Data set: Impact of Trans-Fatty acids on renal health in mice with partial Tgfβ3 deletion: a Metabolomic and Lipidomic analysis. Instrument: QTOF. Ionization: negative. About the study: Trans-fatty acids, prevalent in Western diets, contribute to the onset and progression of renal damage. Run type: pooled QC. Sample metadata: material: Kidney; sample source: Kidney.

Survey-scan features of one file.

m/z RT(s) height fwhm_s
379.787 2027 1.1e3 28
234.914 2027 1.1e3 76
738.946 2028 2.4e3 22
183.008 2028 2.1e3 229
256.952 2028 1.1e3 15
127.884 2028 9.8e2 46
221.967 2029 3.3e3 20
200.998 2029 2.5e3 175
253.921 2029 2.2e3 82
162.933 2029 1.7e3 47
498.788 2029 1.7e3 53
151.890 2029 1.5e3 158
164.998 2029 1.1e3 52
132.917 2029 9.6e2 6
105.014 2030 2.7e3 50
350.860 2030 2.1e3 45
455.800 2030 1.9e3 36
262.912 2030 1.5e3 141
163.985 2030 1.1e3 31
424.785 2031 1.4e3 60
132.941 2031 1.4e3 73
135.919 2031 1.2e3 34
309.922 2031 9.9e2 36
132.905 2031 9.8e2 29
660.709 2032 1.1e3 59
297.903 2033 1.8e3 66
395.781 2033 1.4e3 56
162.951 2034 1.6e3 42
278.853 2034 1.5e3 98
146.884 2034 1.3e3 76
137.987 2035 1.5e3 90
138.001 2035 1.0e3 31
256.012 2036 2.7e3 366
221.025 2036 1.9e3 71
155.989 2036 1.9e3 21
177.975 2036 1.5e3 44
179.911 2036 1.3e3 70
233.949 2037 1.3e3 77
268.948 2037 1.1e3 11
310.966 2038 3.1e3 30
469.783 2039 2.0e3 59
323.903 2039 1.7e3 30
209.006 2039 1.3e3 51
102.934 2040 1.3e3 9
66.995 2040 1.1e3 86
541.712 2041 1.3e3 86
310.985 2043 1.8e3 10
327.973 2043 1.8e3 53
207.921 2043 1.0e3 15
196.968 2043 1.0e3 29
426.892 2044 1.8e3 150
148.965 2044 1.5e3 41
253.999 2044 1.3e3 150
190.874 2045 1.2e3 45
242.985 2045 1.1e3 29
207.975 2048 1.3e3 76
126.980 2050 1.0e3 56
152.995 2052 1.7e3 46
307.969 2052 1.3e3 155
266.969 2053 1.2e3 94
222.970 2053 1.1e3 25
227.999 2054 2.2e3 49
145.947 2055 3.2e3 8
356.988 2055 1.2e3 135
282.971 2055 1.0e3 84
310.965 2057 3.1e3 180
237.978 2058 1.5e3 104
241.072 2058 1.1e3 25
442.974 2058 1.0e3 28
164.895 2059 9.8e2 95
544.967 2062 1.3e3 30
431.006 2063 2.0e3 109
382.989 2063 1.0e3 56
221.968 2064 2.1e3 33
310.985 2064 1.9e3 63
256.953 2064 1.2e3 46
207.922 2064 1.2e3 47
594.963 2068 1.8e3 40
371.957 2069 9.9e2 10
357.984 2070 1.2e3 212
224.908 2070 1.2e3 49
182.916 2071 1.4e3 73
439.912 2071 1.0e3 92
336.861 2072 2.0e3 14
371.005 2072 1.0e3 161
235.925 2073 3.5e3 9
220.938 2073 1.1e3 58
181.977 2074 1.7e3 71
236.967 2074 1.6e3 10
500.912 2074 1.0e3 134
327.971 2077 1.1e3 7
255.942 2077 1.1e3 41
184.003 2079 1.8e3 56
248.582 2079 1.2e3 75
644.960 2081 2.4e3 43
327.973 2081 1.5e3 66
384.954 2082 9.6e2 13
580.964 2083 3.5e3 51
207.920 2083 1.2e3 16
336.864 2084 1.7e3 22
432.004 2085 1.4e3 96
152.994 2088 1.4e3 5
209.006 2093 9.7e2 29
235.926 2094 2.8e3 15
482.816 2094 1.2e3 130
152.995 2098 1.4e3 11
128.975 2099 2.0e3 249
398.034 2099 9.7e2 145
218.884 2102 1.8e3 11
630.961 2103 2.6e3 66
292.984 2103 1.3e3 14
196.970 2103 9.8e2 98
694.956 2106 2.5e3 54
369.012 2106 1.2e3 175
221.968 2111 1.9e3 18
207.920 2111 1.0e3 22
235.925 2112 2.9e3 6
336.863 2114 1.4e3 36
368.006 2115 1.1e3 160
336.990 2118 1.1e3 122
264.904 2119 9.8e2 23
181.977 2120 1.5e3 51
233.949 2120 1.0e3 114
292.980 2121 1.1e3 24
420.845 2122 1.7e3 192
255.944 2125 1.2e3 61
235.926 2126 2.6e3 9
182.916 2126 1.2e3 7
152.995 2127 1.5e3 29
336.859 2127 1.3e3 13
218.884 2129 1.5e3 8
266.969 2131 1.4e3 43
744.953 2132 2.6e3 88
236.951 2134 2.1e3 45
456.008 2134 1.0e3 146
221.968 2139 1.9e3 26
504.027 2142 1.1e3 148
310.985 2143 1.4e3 35
207.921 2146 1.1e3 25
208.916 2146 1.0e3 162
154.991 2147 2.6e3 14
292.980 2147 1.1e3 43
235.925 2150 2.6e3 8
255.943 2150 1.1e3 24
152.994 2151 1.5e3 25
680.957 2154 2.1e3 101
350.860 2160 1.0e3 38
336.862 2164 1.4e3 42
182.916 2167 1.0e3 39
102.934 2169 1.3e3 14
327.969 2171 1.1e3 96
235.925 2172 2.2e3 5
154.990 2173 2.6e3 9
255.942 2173 1.2e3 33
236.953 2178 1.7e3 25
151.891 2181 9.9e2 44
207.975 2183 9.6e2 51
221.971 2184 1.3e3 10
236.950 2185 1.7e3 108
310.986 2187 1.3e3 39
221.975 2190 1.2e3 10
262.912 2190 1.1e3 37
336.862 2194 1.3e3 50
235.925 2204 2.1e3 16
218.885 2208 1.1e3 23
207.921 2209 1.0e3 21
401.976 2211 1.0e3 44
117.935 2212 1.0e3 95
221.975 2217 1.2e3 11
209.005 2218 1.2e3 16
255.943 2219 9.8e2 30
152.994 2220 1.3e3 5
310.985 2222 1.2e3 27
235.925 2223 2.2e3 15
218.885 2234 1.1e3 40
102.934 2236 1.1e3 23
221.972 2237 1.1e3 8
151.890 2237 1.1e3 60
207.921 2239 1.0e3 14
207.975 2239 1.0e3 13
283.009 2240 1.5e3 354
181.977 2241 1.1e3 59
405.047 2246 1.0e3 276
145.946 2247 1.7e3 13
248.963 2250 1.0e3 112
327.185 2251 9.8e2 226
336.861 2253 1.4e3 68
239.018 2255 1.1e3 40
209.005 2261 1.0e3 5
235.925 2262 2.4e3 89
255.943 2265 1.3e3 62
152.995 2265 1.2e3 8
310.986 2266 1.1e3 20
336.863 2268 1.2e3 18
221.975 2269 1.2e3 8
297.902 2279 1.1e3 26
236.968 2279 9.9e2 18
330.978 2287 1.1e3 60
207.920 2287 9.7e2 70
236.951 2290 1.4e3 56
218.885 2293 1.3e3 38
207.975 2293 1.0e3 22
256.954 2295 2.0e3 165
310.986 2295 1.1e3 46
297.902 2295 1.0e3 42
504.024 2295 9.8e2 29
151.888 2299 1.2e3 9
221.971 2306 1.1e3 17
336.862 2307 1.3e3 31
151.890 2312 1.1e3 68
255.945 2313 1.1e3 11
152.995 2314 1.1e3 6
256.934 2319 1.3e3 89
336.862 2321 1.4e3 13
221.975 2327 1.0e3 13
221.969 2332 1.1e3 21
371.957 2334 9.6e2 84
152.995 2338 1.1e3 10
236.950 2343 1.3e3 22
336.860 2346 1.3e3 20
221.975 2349 1.1e3 14
310.986 2352 9.6e2 19
102.934 2353 1.3e3 74
248.962 2353 1.2e3 10
235.926 2366 2.0e3 21
221.975 2366 1.1e3 9
218.885 2374 9.9e2 40
242.976 2377 9.6e2 50
221.970 2388 1.2e3 10
93.035 2389 2.4e3 9
